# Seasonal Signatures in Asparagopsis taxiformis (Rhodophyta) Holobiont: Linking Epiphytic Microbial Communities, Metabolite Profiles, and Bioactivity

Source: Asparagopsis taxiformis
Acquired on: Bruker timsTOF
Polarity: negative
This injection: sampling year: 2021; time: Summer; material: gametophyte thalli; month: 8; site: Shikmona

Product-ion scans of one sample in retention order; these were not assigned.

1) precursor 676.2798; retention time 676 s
BEGIN PEAKS
457.5468,737
285.2906,1000
126.9044,842
END PEAKS

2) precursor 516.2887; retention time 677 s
BEGIN PEAKS
456.2676,1000
END PEAKS

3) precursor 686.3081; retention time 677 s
BEGIN PEAKS
643.7234,39
643.5704,58
642.5774,243
641.5729,1000
313.2965,73
312.2906,176
312.2771,45
END PEAKS

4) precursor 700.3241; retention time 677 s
BEGIN PEAKS
642.5762,289
641.5721,1000
516.2880,39
496.2803,39
477.2798,20
476.2773,40
313.2944,35
312.2917,215
END PEAKS

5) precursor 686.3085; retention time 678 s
BEGIN PEAKS
642.5724,300
641.5728,1000
494.2794,39
313.2953,69
312.2912,184
END PEAKS

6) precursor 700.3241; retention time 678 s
BEGIN PEAKS
642.5748,319
641.5724,1000
516.2887,34
496.2805,52
476.2765,37
436.2618,21
313.2904,32
312.2916,184
END PEAKS

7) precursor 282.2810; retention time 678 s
BEGIN PEAKS
282.2739,920
281.2480,1000
END PEAKS

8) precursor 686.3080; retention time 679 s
BEGIN PEAKS
642.5772,438
641.5724,1000
476.2772,41
313.2955,40
312.2896,130
305.0070,39
END PEAKS

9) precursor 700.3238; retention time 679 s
BEGIN PEAKS
643.5688,35
642.5747,344
641.5728,1000
516.2889,38
496.2795,23
476.2766,36
456.2671,21
313.2949,49
312.2901,200
264.9902,22
END PEAKS

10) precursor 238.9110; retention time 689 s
BEGIN PEAKS
221.0680,1000
221.0565,385
220.9025,541
218.9063,738
203.0581,369
END PEAKS

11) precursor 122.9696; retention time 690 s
BEGIN PEAKS
122.9698,1000
END PEAKS

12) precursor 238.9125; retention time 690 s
BEGIN PEAKS
238.9147,262
221.0672,1000
203.0571,196
END PEAKS

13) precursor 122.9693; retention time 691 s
BEGIN PEAKS
122.9701,1000
END PEAKS

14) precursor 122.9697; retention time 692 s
BEGIN PEAKS
122.9701,1000
END PEAKS

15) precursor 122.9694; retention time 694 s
BEGIN PEAKS
122.9695,1000
END PEAKS

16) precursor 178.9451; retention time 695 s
BEGIN PEAKS
158.9391,1000
END PEAKS

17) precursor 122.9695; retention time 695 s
BEGIN PEAKS
122.9701,1000
END PEAKS

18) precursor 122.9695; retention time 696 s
BEGIN PEAKS
122.9700,1000
END PEAKS

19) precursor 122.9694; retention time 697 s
BEGIN PEAKS
122.9689,1000
END PEAKS

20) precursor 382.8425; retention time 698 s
BEGIN PEAKS
380.8428,529
362.8329,447
280.8671,541
126.9038,1000
END PEAKS

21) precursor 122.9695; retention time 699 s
BEGIN PEAKS
122.9695,1000
END PEAKS

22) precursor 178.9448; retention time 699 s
BEGIN PEAKS
158.9390,1000
END PEAKS

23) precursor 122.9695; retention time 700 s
BEGIN PEAKS
122.9691,1000
END PEAKS

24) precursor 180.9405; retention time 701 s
BEGIN PEAKS
160.9339,1000
159.9407,156
122.9712,152
END PEAKS

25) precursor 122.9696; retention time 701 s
BEGIN PEAKS
122.9689,1000
END PEAKS

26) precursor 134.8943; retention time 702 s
BEGIN PEAKS
134.8957,1000
END PEAKS

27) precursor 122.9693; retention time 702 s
BEGIN PEAKS
122.9698,1000
END PEAKS

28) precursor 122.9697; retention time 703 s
BEGIN PEAKS
122.9692,1000
END PEAKS

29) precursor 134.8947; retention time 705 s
BEGIN PEAKS
134.8941,1000
END PEAKS

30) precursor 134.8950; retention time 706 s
BEGIN PEAKS
134.8930,1000
END PEAKS

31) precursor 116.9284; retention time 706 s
BEGIN PEAKS
116.9273,1000
END PEAKS

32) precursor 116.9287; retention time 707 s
BEGIN PEAKS
116.9285,1000
END PEAKS

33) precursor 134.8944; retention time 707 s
BEGIN PEAKS
134.8940,1000
END PEAKS

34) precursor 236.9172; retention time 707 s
BEGIN PEAKS
218.9071,1000
END PEAKS

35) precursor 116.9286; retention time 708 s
BEGIN PEAKS
116.9284,1000
100.9253,783
END PEAKS

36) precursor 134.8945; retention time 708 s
BEGIN PEAKS
134.8945,1000
END PEAKS

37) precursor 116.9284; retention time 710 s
BEGIN PEAKS
116.9286,1000
100.9256,227
END PEAKS

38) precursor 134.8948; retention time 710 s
BEGIN PEAKS
134.8947,1000
END PEAKS

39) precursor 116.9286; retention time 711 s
BEGIN PEAKS
116.9293,1000
100.9254,249
END PEAKS

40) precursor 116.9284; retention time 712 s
BEGIN PEAKS
116.9283,1000
100.9256,818
END PEAKS
